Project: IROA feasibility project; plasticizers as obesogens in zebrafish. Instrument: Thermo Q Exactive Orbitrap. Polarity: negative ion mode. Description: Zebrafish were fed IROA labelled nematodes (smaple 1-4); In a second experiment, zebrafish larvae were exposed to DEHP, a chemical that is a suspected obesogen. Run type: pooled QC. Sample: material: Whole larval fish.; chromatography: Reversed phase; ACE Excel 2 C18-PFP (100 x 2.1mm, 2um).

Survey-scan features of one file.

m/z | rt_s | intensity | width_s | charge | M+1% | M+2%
304.069 | 44 | 3.2e5 | 2 | - | - | -
365.090 | 44 | 2.4e5 | 2 | - | - | -
231.027 | 44 | 2.1e5 | 2 | - | - | -
217.360 | 44 | 2.1e5 | 2 | - | - | -
173.009 | 44 | 2.0e5 | 2 | - | - | -
216.694 | 44 | 2.0e5 | 1 | - | - | -
209.081 | 44 | 1.9e5 | 2 | - | - | -
162.040 | 44 | 1.7e5 | 1 | - | - | -
296.038 | 44 | 1.7e5 | 2 | - | - | -
147.030 | 44 | 1.5e5 | 1 | - | - | -
199.937 | 44 | 1.4e5 | 2 | - | - | -
183.006 | 44 | 1.3e5 | 2 | - | - | -
249.023 | 44 | 1.2e5 | 1 | - | - | -
251.041 | 44 | 1.1e5 | 2 | - | - | -
220.992 | 44 | 1.1e5 | 2 | - | - | -
156.925 | 44 | 9.7e4 | 2 | - | - | -
290.963 | 44 | 9.7e4 | 1 | - | - | -
191.020 | 44 | 4.5e5 | 4 | - | - | -
154.928 | 44 | 2.2e5 | 2 | - | - | -
267.036 | 44 | 1.9e5 | 3 | - | - | -
229.012 | 44 | 1.8e5 | 2 | - | - | -
199.019 | 44 | 1.5e5 | 2 | - | - | -
155.012 | 44 | 1.3e5 | 2 | - | - | -
205.035 | 44 | 1.1e5 | 1 | - | - | -
288.964 | 44 | 1.1e5 | 2 | - | - | -
161.057 | 44 | 9.1e4 | 1 | - | - | -
150.023 | 44 | 3.0e5 | 3 | - | - | -
409.081 | 44 | 1.1e5 | 1 | - | - | -
411.094 | 44 | 5.1e5 | 2 | - | - | -
245.043 | 44 | 3.9e5 | 3 | - | - | -
195.811 | 44 | 3.4e5 | 2 | - | - | -
96.969 | 44 | 2.8e5 | 3 | - | - | -
177.034 | 44 | 2.3e5 | 2 | - | - | -
140.986 | 44 | 1.6e5 | 2 | - | - | -
189.034 | 44 | 1.5e5 | 3 | - | - | -
156.895 | 44 | 1.3e5 | 1 | - | - | -
197.807 | 45 | 4.2e5 | 2 | - | - | -
103.003 | 45 | 3.2e5 | 3 | - | - | -
199.805 | 45 | 2.5e5 | 2 | - | - | -
547.168 | 45 | 1.7e5 | 1 | - | - | -
